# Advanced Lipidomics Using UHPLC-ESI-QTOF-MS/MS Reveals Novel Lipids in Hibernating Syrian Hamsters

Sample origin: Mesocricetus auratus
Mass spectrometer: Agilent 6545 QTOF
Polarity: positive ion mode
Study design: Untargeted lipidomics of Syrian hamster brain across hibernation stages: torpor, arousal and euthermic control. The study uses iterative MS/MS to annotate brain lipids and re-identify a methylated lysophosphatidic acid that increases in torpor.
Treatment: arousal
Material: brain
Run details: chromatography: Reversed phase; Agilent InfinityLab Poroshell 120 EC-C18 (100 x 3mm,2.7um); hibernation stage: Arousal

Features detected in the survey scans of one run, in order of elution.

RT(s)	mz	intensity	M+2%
15	251.186	5.9e2	-
19	133.086	5.6e2	-
31	628.498	6.8e2	-
31	210.197	5.3e2	-
32	101.097	5.7e2	-
34	141.113	5.8e2	-
39	301.222	4.9e2	-
40	430.388	6.9e2	-
41	429.289	1.9e3	-
41	443.305	1.5e3	-
41	395.305	1.5e3	-
41	457.321	1.3e3	-
41	409.320	1.2e3	-
42	276.144	2.4e3	-
42	343.054	1.9e3	-
43	247.139	3.4e3	-
43	253.128	3.4e3	-
43	144.065	3.4e3	-
43	101.071	3.2e3	-
43	263.087	2.5e3	-
43	358.207	2.3e3	-
43	402.234	2.1e3	-
43	324.059	2.0e3	-
43	314.180	1.9e3	-
43	139.050	1.9e3	-
43	204.087	1.6e3	-
43	243.027	1.4e3	-
43	298.100	1.2e3	-
43	202.107	1.2e3	-
43	446.259	1.1e3	-
43	128.071	1.1e3	-
43	116.034	9.9e2	-
43	116.107	7.3e2	-
44	204.123	4.2e3	-
44	164.127	4.0e3	-
44	249.156	3.9e3	-
44	696.437	3.7e3	-
44	103.039	2.8e3	-
44	231.170	2.5e3	-
44	327.141	2.3e3	-
44	740.464	2.3e3	-
44	283.019	2.0e3	-
44	112.051	1.8e3	-
44	184.095	7.4e2	-
45	169.059	4.3e3	-
45	178.009	2.6e3	-
45	140.068	2.5e3	-
45	393.210	2.4e3	-
45	265.112	2.3e3	-
45	229.979	1.6e3	-
45	199.991	1.5e3	-
45	214.005	1.5e3	-
45	206.138	1.2e3	-
45	163.153	1.2e3	-
45	577.369	5.8e2	-
46	152.022	3.8e3	-
46	112.896	3.6e3	-
46	232.190	3.2e3	-
46	371.228	3.2e3	-
46	284.972	3.2e3	-
46	159.028	3.1e3	-
46	104.993	3.0e3	-
46	200.068	2.8e3	-
46	261.131	2.8e3	-
46	215.964	2.4e3	-
46	300.946	2.4e3	-
46	491.299	1.7e3	-
46	140.053	1.7e3	-
46	193.983	1.6e3	-
46	245.954	1.4e3	-
46	423.162	1.2e3	-
46	379.138	1.1e3	-
46	155.118	9.9e2	-
46	503.334	9.7e2	-
46	463.267	9.4e2	-
46	268.105	8.7e2	-
46	489.318	8.4e2	-
46	106.050	8.2e2	-
46	296.066	7.9e2	-
46	459.307	7.8e2	-
46	272.952	7.5e2	-
46	224.986	7.4e2	-
46	256.978	6.0e2	-
46	178.132	5.8e2	-
47	108.945	2.9e3	-
47	231.938	2.4e3	-
47	217.105	1.9e3	-
47	316.921	1.7e3	-
47	110.035	1.2e3	-
47	247.913	1.1e3	-
47	119.035	1.0e3	-
47	276.904	9.9e2	-
47	120.065	9.0e2	-
47	209.956	8.9e2	-
47	166.054	7.8e2	-
47	485.287	7.1e2	-
47	288.925	6.0e2	-
47	121.003	5.8e2	-
48	188.069	2.4e3	-
48	262.084	1.9e3	-
48	208.013	1.5e3	-
48	320.975	1.0e3	-
48	378.215	8.6e2	-
48	336.949	7.6e2	-
48	277.177	6.8e2	-
48	267.113	5.8e2	-
49	178.108	2.0e3	-
49	103.055	1.7e3	-
49	298.993	1.2e3	-
49	109.076	1.1e3	-
49	441.190	1.1e3	-
49	107.049	8.6e2	-
49	131.162	8.3e2	-
49	381.250	7.9e2	-
49	260.196	7.7e2	-
49	241.998	7.1e2	-
49	152.935	7.0e2	-
49	105.070	6.7e2	-
50	176.875	2.6e3	-
50	160.901	2.0e3	-
50	331.117	1.9e3	-
50	293.161	1.4e3	-
50	113.060	1.1e3	-
50	182.081	9.5e2	-
50	161.096	6.7e2	-
50	295.209	6.3e2	-
50	178.874	5.6e2	-
51	385.212	2.8e3	-
51	381.146	2.4e3	-
51	203.149	2.2e3	-
51	251.186	1.9e3	-
51	309.148	1.7e3	-
51	289.141	1.1e3	-
51	101.060	9.2e2	-
52	309.227	3.4e3	-
52	161.129	1.6e3	-
52	127.039	1.5e3	-
52	387.101	1.2e3	-
52	216.159	1.0e3	-
52	174.149	6.8e2	-
52	349.143	6.5e2	-
52	439.219	5.9e2	-
52	208.119	5.9e2	-
52	196.877	5.3e2	-
52	334.222	5.2e2	-
52	147.044	5.2e2	-
53	397.213	1.3e3	-
53	189.134	1.2e3	-
53	222.029	9.6e2	-
53	409.210	7.2e2	-
53	411.227	5.8e2	-
53	125.000	5.8e2	-
53	437.204	5.7e2	-
53	399.232	5.6e2	-
53	235.170	5.1e2	-
54	171.152	1.2e3	-
54	425.243	1.2e3	-
54	318.277	1.1e3	-
54	326.175	8.7e2	-
54	167.082	8.1e2	-
54	301.220	6.7e2	-
55	307.132	2.7e3	-
55	228.195	1.8e3	-
55	383.232	1.3e3	-
55	307.169	1.2e3	-
55	337.145	1.2e3	-
55	381.217	1.0e3	-
55	342.208	7.6e2	-
55	395.197	7.3e2	-
55	138.091	5.7e2	-
56	485.358	2.5e3	-
56	335.164	6.2e2	-
56	203.107	5.8e2	-
56	258.205	5.3e2	-
56	109.102	5.2e2	-
57	413.243	1.2e3	-
57	459.269	1.0e3	-
57	252.159	7.5e2	-
57	319.170	6.8e2	-
57	379.202	5.1e2	-
58	206.055	1.9e3	-
58	144.927	1.8e3	-
58	144.102	1.7e3	-
58	279.093	1.4e3	-
58	445.233	1.1e3	-
58	395.233	9.2e2	-
58	202.217	6.1e2	-
58	300.289	5.7e2	-
59	130.097	1.6e3	-
59	158.154	8.9e2	-
60	192.137	1.4e3	-
60	527.255	8.6e2	-
60	382.281	6.0e2	-
60	264.159	5.8e2	-
60	197.100	5.4e2	-
60	338.256	4.8e2	-
60	279.158	4.8e2	-
61	430.243	3.1e3	-
61	185.077	1.3e3	-
61	326.196	7.3e2	-
